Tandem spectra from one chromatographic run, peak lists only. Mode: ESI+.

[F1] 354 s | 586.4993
-----
(88.0761 : 29)
(88.1126 : 53)
(509.3459 : 8)
(569.3766 : 17)
(586.5040 : 100)
-----

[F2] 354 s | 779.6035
-----
(146.9822 : 7)
(184.0741 : 26)
(574.4893 : 12)
(595.4716 : 13)
(596.4739 : 85)
(719.4631 : 10)
(720.4651 : 100)
-----

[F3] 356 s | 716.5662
-----
(184.0732 : 22)
(264.2696 : 7)
(506.4938 : 3)
(518.4918 : 13)
(520.5063 : 3)
(536.5034 : 15)
(574.4888 : 3)
(575.4940 : 21)
(698.5533 : 35)
(716.5604 : 100)
-----

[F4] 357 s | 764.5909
-----
(184.0735 : 11)
(337.2741 : 8)
(623.5025 : 100)
(706.5378 : 34)
-----

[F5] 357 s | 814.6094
-----
(184.0740 : 15)
(627.5352 : 5)
(628.5381 : 8)
(629.5410 : 40)
(673.5173 : 7)
(756.5536 : 100)
-----

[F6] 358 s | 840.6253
-----
(184.0739 : 14)
(782.5681 : 100)
-----

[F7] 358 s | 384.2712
-----
(104.1148 : 5)
(105.0704 : 2)
(118.9180 : 4)
(136.9281 : 3)
(162.9470 : 24)
(184.0753 : 2)
(222.0200 : 6)
(262.2539 : 14)
(375.2682 : 21)
(384.2762 : 100)
-----

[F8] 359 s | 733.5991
-----
(125.0007 : 6)
(184.0736 : 100)
(185.0768 : 38)
(731.2182 : 5)
-----

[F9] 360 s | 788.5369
-----
(184.0728 : 6)
(476.3125 : 2)
(478.3277 : 4)
(504.3469 : 2)
(550.3290 : 4)
(603.5334 : 19)
(647.5039 : 16)
(660.4185 : 1)
(730.5843 : 6)
(788.5344 : 100)
-----

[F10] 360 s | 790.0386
-----
(184.0739 : 17)
(479.3498 : 5)
(648.5151 : 6)
(731.5877 : 7)
(732.5499 : 100)
(751.5610 : 7)
(756.5468 : 7)
(790.0405 : 23)
-----

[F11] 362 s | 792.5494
-----
(184.0729 : 15)
(603.5330 : 100)
(651.5207 : 5)
(733.5531 : 6)
(734.5558 : 27)
(775.5547 : 8)
(792.5579 : 99)
-----

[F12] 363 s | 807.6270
-----
(86.0980 : 4)
(125.0001 : 11)
(184.0725 : 100)
(185.0750 : 37)
(804.9937 : 15)
-----

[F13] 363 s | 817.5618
-----
(184.0729 : 23)
(645.4821 : 13)
(769.4772 : 19)
(806.5670 : 100)
(807.5702 : 18)
(808.5717 : 7)
(809.5762 : 5)
-----

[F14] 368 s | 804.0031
-----
(184.0728 : 70)
(185.0773 : 8)
(599.4916 : 5)
(621.4835 : 59)
(745.4745 : 62)
(758.5669 : 16)
(782.5630 : 96)
(783.5720 : 100)
(784.5794 : 42)
-----

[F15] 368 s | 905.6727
-----
(184.0748 : 7)
(627.5319 : 4)
(628.5384 : 11)
(806.5666 : 100)
-----

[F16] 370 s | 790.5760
-----
(184.0728 : 21)
(649.5159 : 9)
(782.5651 : 61)
(790.5688 : 100)
-----

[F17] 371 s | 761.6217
-----
(184.0738 : 100)
(185.0769 : 47)
(186.0783 : 36)
(187.0805 : 5)
(759.1511 : 4)
-----

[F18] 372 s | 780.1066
-----
(184.0722 : 69)
(185.0764 : 6)
(575.4988 : 4)
(597.4811 : 17)
(721.4774 : 28)
(758.5681 : 69)
(759.5708 : 100)
(760.5751 : 51)
-----

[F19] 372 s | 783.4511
-----
(125.0001 : 6)
(184.0730 : 100)
(185.0760 : 30)
(781.0642 : 7)
-----

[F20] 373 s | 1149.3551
-----
(184.0730 : 12)
(721.4688 : 5)
(758.5659 : 100)
(759.5673 : 38)
(760.5724 : 11)
(780.5522 : 45)
(781.5507 : 43)
(782.5704 : 46)
(783.5641 : 5)
-----

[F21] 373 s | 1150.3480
-----
(184.0724 : 16)
(758.5650 : 100)
(759.5691 : 82)
(760.5702 : 28)
(780.5472 : 13)
(781.5400 : 7)
(782.5632 : 42)
(783.5709 : 39)
(784.5715 : 14)
(1150.3364 : 15)
-----

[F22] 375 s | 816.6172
-----
(184.0727 : 16)
(758.5687 : 100)
(808.5844 : 7)
(816.6108 : 27)
-----

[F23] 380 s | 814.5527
-----
(184.0730 : 7)
(627.5348 : 5)
(629.5466 : 55)
(631.5043 : 4)
(711.4193 : 6)
(754.4419 : 3)
(754.4794 : 10)
(755.4917 : 7)
(806.5543 : 3)
(814.5573 : 100)
-----

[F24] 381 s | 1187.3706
-----
(184.0738 : 17)
(758.5656 : 16)
(781.5568 : 13)
(782.5685 : 14)
(784.5857 : 91)
(785.5905 : 27)
(806.5614 : 100)
(807.5712 : 25)
(808.5770 : 57)
(831.5773 : 11)
-----

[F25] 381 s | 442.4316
-----
(123.1180 : 27)
(141.1266 : 61)
(319.2010 : 28)
(320.1808 : 13)
(382.3531 : 19)
(407.2636 : 22)
(412.2753 : 64)
(425.3957 : 52)
(425.4199 : 30)
(442.4263 : 100)
-----

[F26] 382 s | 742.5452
-----
(599.5024 : 8)
(600.5067 : 13)
(601.5087 : 100)
-----

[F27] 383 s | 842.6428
-----
(184.0739 : 13)
(784.5852 : 100)
(842.6302 : 24)
-----

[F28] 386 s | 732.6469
-----
(125.0002 : 6)
(184.0731 : 100)
(185.0762 : 33)
(714.5970 : 9)
-----

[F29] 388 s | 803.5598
-----
(184.0689 : 3)
(184.0776 : 3)
(478.2569 : 3)
(478.3269 : 5)
(528.3448 : 13)
(601.5085 : 2)
(650.4350 : 5)
(675.4490 : 4)
(784.5657 : 4)
(803.5598 : 100)
-----

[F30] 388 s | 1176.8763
-----
(184.0723 : 15)
(732.6044 : 5)
(758.5683 : 4)
(766.5792 : 11)
(767.5707 : 10)
(784.5862 : 100)
(785.5840 : 47)
(808.5845 : 5)
(809.5854 : 4)
(810.5930 : 5)
-----

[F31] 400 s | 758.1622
-----
(184.0736 : 100)
-----

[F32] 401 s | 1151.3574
-----
(184.0727 : 11)
(723.4775 : 5)
(760.5839 : 94)
(782.5623 : 100)
(783.5708 : 10)
(1151.3584 : 50)
-----

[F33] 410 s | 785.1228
-----
(184.0733 : 100)
(185.0772 : 9)
(782.5568 : 6)
(783.5726 : 4)
-----

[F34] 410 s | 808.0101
-----
(184.0739 : 82)
(185.0763 : 11)
(603.5325 : 5)
(625.5027 : 17)
(625.5253 : 9)
(749.4734 : 7)
(749.5147 : 7)
(786.5963 : 100)
(787.6039 : 92)
(788.6064 : 38)
-----

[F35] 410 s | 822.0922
-----
(184.0738 : 100)
(185.0774 : 14)
(786.5801 : 9)
(787.6091 : 14)
(788.6027 : 17)
(808.5704 : 11)
(810.5889 : 16)
(810.6045 : 13)
(811.6289 : 13)
(822.0800 : 10)
-----

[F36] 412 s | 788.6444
-----
(125.0003 : 6)
(184.0732 : 100)
(185.0762 : 53)
(186.0779 : 26)
(786.0889 : 9)
-----

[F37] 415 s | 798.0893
-----
(184.0734 : 100)
(185.0762 : 7)
(625.5181 : 5)
(749.5082 : 8)
(750.5073 : 5)
(786.6008 : 39)
(787.6025 : 33)
(798.0810 : 21)
-----

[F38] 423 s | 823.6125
-----
(184.0735 : 58)
(185.0772 : 7)
(651.5323 : 14)
(775.5245 : 14)
(812.6144 : 100)
-----

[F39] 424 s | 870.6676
-----
(184.0737 : 10)
(812.6154 : 100)
(870.6673 : 19)
-----

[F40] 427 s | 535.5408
-----
(252.2687 : 9)
(253.2717 : 8)
(264.2681 : 93)
(265.2727 : 100)
(282.2798 : 12)
(283.2831 : 13)
(505.5192 : 6)
(517.5198 : 24)
-----

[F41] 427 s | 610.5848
-----
(59.0634 : 15)
(311.2542 : 7)
(312.2618 : 11)
(313.2646 : 8)
(337.2726 : 9)
(338.2755 : 15)
(339.2839 : 7)
(575.4911 : 59)
(593.5043 : 17)
(610.5875 : 100)
-----

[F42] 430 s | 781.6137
-----
(184.0728 : 1)
(598.5500 : 12)
(640.5661 : 4)
(722.5422 : 22)
(781.6140 : 100)
-----

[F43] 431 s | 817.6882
-----
(184.0727 : 100)
(185.0760 : 6)
(465.3481 : 9)
(759.5655 : 20)
(759.6343 : 80)
(761.5919 : 26)
(799.6700 : 7)
-----

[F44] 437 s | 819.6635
-----
(184.0740 : 8)
(579.5330 : 100)
(634.5812 : 6)
(657.6255 : 4)
(720.5533 : 65)
(759.5035 : 11)
(760.5342 : 5)
(761.5904 : 18)
(761.6445 : 5)
-----

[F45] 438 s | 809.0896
-----
(184.0737 : 95)
(624.5731 : 21)
(625.5731 : 73)
(748.5610 : 35)
(749.5635 : 94)
(784.5675 : 15)
(788.6042 : 19)
(788.6262 : 32)
(789.6222 : 44)
(809.0942 : 100)
-----

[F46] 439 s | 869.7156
-----
(184.0736 : 16)
(811.6650 : 100)
(869.7228 : 8)
-----

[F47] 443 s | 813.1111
-----
(184.0733 : 100)
(185.0767 : 11)
(813.1147 : 25)
-----

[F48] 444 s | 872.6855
-----
(184.0736 : 13)
(814.6320 : 100)
-----

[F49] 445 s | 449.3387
-----
(59.0653 : 18)
(162.9472 : 9)
(250.2511 : 22)
(366.1893 : 5)
(366.2096 : 7)
(410.2993 : 26)
(419.3104 : 100)
(419.8089 : 10)
(419.8401 : 8)
(449.3329 : 26)
-----

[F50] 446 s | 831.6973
-----
(184.0736 : 27)
(773.6501 : 35)
(831.6896 : 100)
-----

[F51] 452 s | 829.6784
-----
(184.0728 : 19)
(646.4849 : 1)
(770.4801 : 2)
(812.6662 : 1)
(822.6452 : 2)
(829.6716 : 100)
-----

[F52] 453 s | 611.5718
-----
(311.2594 : 4)
(312.2625 : 5)
(313.2741 : 30)
(314.2774 : 31)
(337.2734 : 21)
(338.2777 : 29)
(339.2885 : 6)
(340.2926 : 7)
(576.5064 : 100)
(594.5154 : 7)
-----

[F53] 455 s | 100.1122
-----
(53.0418 : 4)
(55.0578 : 100)
(83.0878 : 75)
(100.1146 : 68)
-----

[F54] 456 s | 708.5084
-----
(495.2628 : 13)
(551.3267 : 15)
(607.3898 : 30)
(663.4540 : 76)
(667.2319 : 20)
(708.5068 : 100)
-----

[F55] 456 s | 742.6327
-----
(55.0577 : 2)
(83.0887 : 3)
(100.1133 : 25)
(184.0739 : 9)
(337.2809 : 3)
(601.5309 : 5)
(699.4929 : 3)
(707.5304 : 3)
(725.5192 : 2)
(742.6347 : 100)
-----

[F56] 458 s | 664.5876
-----
(282.2783 : 16)
(495.2589 : 15)
(496.2731 : 29)
(552.3156 : 14)
(552.3382 : 21)
(565.5657 : 31)
(608.3992 : 33)
(629.5377 : 49)
(646.5947 : 17)
(664.5896 : 100)
-----

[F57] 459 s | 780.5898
-----
(184.0721 : 2)
(389.3034 : 33)
(392.2894 : 14)
(512.3020 : 2)
(639.5696 : 10)
(721.4698 : 1)
(762.5684 : 2)
(780.5825 : 100)
-----

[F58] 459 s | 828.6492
-----
(184.0730 : 12)
(630.6118 : 7)
(648.6236 : 12)
(666.6115 : 5)
(666.6415 : 14)
(768.5085 : 7)
(769.5586 : 3)
(810.6615 : 15)
(810.6903 : 4)
(828.6400 : 100)
-----

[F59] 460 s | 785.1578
-----
(184.0732 : 100)
(643.5916 : 31)
-----

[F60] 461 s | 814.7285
-----
(125.0004 : 5)
(184.0732 : 100)
(185.0760 : 35)
(796.6772 : 16)
(812.0810 : 6)
-----

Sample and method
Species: Homo sapiens
Material: plasma
Treatment: peak exercise
Clinical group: scleroderma, low risk of PAH
Method: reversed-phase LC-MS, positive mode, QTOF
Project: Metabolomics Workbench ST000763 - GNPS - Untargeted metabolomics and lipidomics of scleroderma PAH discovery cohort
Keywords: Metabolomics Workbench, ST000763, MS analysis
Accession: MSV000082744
